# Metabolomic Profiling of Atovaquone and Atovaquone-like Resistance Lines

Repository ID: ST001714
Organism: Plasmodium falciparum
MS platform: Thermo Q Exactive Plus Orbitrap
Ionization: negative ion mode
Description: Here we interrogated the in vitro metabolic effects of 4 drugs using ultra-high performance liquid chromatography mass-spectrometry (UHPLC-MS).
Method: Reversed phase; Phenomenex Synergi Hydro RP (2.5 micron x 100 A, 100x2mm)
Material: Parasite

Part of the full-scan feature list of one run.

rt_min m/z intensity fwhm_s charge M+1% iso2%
19.08 647.476 9.6e4 6 - - -
19.08 612.533 8.3e4 6 - - -
19.08 458.273 8.2e4 6 - - -
19.08 393.276 6.4e4 21 - - -
19.08 653.486 6.4e4 5 - - -
19.08 562.423 5.7e4 9 - - -
19.08 455.386 5.7e4 32 - - -
19.08 589.433 5.2e4 5 - - -
19.08 255.172 5.2e4 7 - - -
19.09 661.564 1.4e5 5 1 39 -
19.09 605.465 6.9e4 5 - - -
19.09 435.248 6.5e4 6 - - -
19.09 456.286 5.3e4 4 - - -
19.09 667.502 5.3e4 4 - - -
19.09 384.243 2.9e5 6 1 21 35
19.09 508.376 1.6e5 8 1 31 -
19.09 480.217 1.5e5 8 1 29 -
19.09 470.033 6.3e4 4 - - -
19.10 411.262 1.5e5 7 - - -
19.10 373.312 1.4e5 9 - - -
19.10 314.298 7.8e4 9 - - -
19.10 397.327 7.7e4 6 - - -
19.10 419.319 5.6e4 8 - - -
19.11 412.271 2.8e5 8 1 23 -
19.11 375.312 1.2e5 9 - - -
19.11 268.228 9.6e4 6 - - -
19.11 340.233 6.6e4 8 - - -
19.11 452.313 4.7e4 6 - - -
19.12 448.326 2.3e5 8 1 21 -
19.12 595.506 1.5e5 8 1 34 -
19.12 625.434 1.5e5 5 1 46 -
19.12 636.460 1.3e5 7 - - -
19.12 329.209 1.2e5 8 - - -
19.12 322.275 1.1e5 6 - - -
19.12 691.575 9.7e4 5 1 46 -
19.12 623.439 8.0e4 5 - - -
19.12 290.176 7.1e4 9 - - -
19.12 358.164 6.6e4 5 - - -
19.12 603.449 5.9e4 6 - - -
19.12 348.022 5.8e4 5 - - -
19.12 629.466 5.4e4 5 - - -
19.12 319.188 5.3e4 6 - - -
19.12 588.402 5.0e4 3 - - -
19.12 631.481 4.6e4 4 - - -
19.13 297.218 2.7e5 47 - - -
19.13 368.292 2.1e5 8 1 24 -
19.13 320.181 1.0e5 8 - - -
19.13 447.330 9.9e4 8 - - -
19.13 559.376 7.3e4 5 - - -
19.13 400.290 5.7e4 13 - - -
19.13 345.154 5.6e4 4 - - -
19.13 582.485 4.7e4 3 - - -
19.14 305.164 7.5e4 5 - - -
19.15 318.184 2.9e5 8 - - -
19.15 303.229 2.4e5 6 1 15 -
19.15 579.511 1.9e5 5 1 41 -
19.15 413.339 1.3e5 8 1 27 -
19.15 302.234 1.1e5 8 - - -
19.15 442.318 1.0e5 9 - - -
19.15 350.281 7.6e4 8 - - -
19.15 543.381 7.2e4 3 - - -
19.15 620.465 6.4e4 5 - - -
19.15 484.449 5.3e4 8 - - -
19.15 523.412 5.3e4 6 - - -
19.15 507.380 4.8e4 3 - - -
19.15 285.255 4.7e4 8 - - -
19.16 354.265 2.1e5 7 1 26 -
19.16 256.228 1.6e5 6 - - -
19.16 496.340 1.5e5 6 1 27 -
19.16 362.255 1.2e5 6 - - -
19.16 565.423 6.2e4 5 - - -
19.16 416.277 5.7e4 5 - - -
19.16 276.197 5.7e4 7 - - -
19.16 567.475 5.3e4 6 - - -
19.16 521.396 4.8e4 4 - - -
19.17 302.189 2.9e5 6 - - -
19.17 389.258 1.9e5 6 - - -
19.17 580.433 1.4e5 7 1 33 -
19.17 426.323 1.2e5 6 - - -
19.17 509.396 1.2e5 5 - - -
19.17 304.187 1.0e5 6 - - -
19.17 324.179 7.0e4 5 - - -
19.17 325.203 6.3e4 6 - - -
19.17 328.249 5.5e4 9 - - -
19.17 391.255 5.3e4 4 - - -
19.17 267.208 5.2e4 6 - - -
19.18 395.328 2.8e5 7 1 23 -
19.18 322.203 1.1e5 40 - - -
19.18 485.233 5.6e4 5 - - -
19.19 499.376 1.8e5 5 1 30 -
19.19 333.219 9.6e4 6 - - -
19.19 570.449 7.0e4 4 - - -
19.19 368.154 6.1e4 21 - - -
19.19 317.200 6.1e4 12 - - -
19.19 500.407 5.3e4 5 - - -
19.19 411.323 5.1e4 11 - - -
19.20 321.189 2.2e5 4 - - -
19.20 298.164 1.9e5 5 - - -
19.20 301.206 9.7e4 5 - - -
19.20 445.329 7.7e4 5 - - -
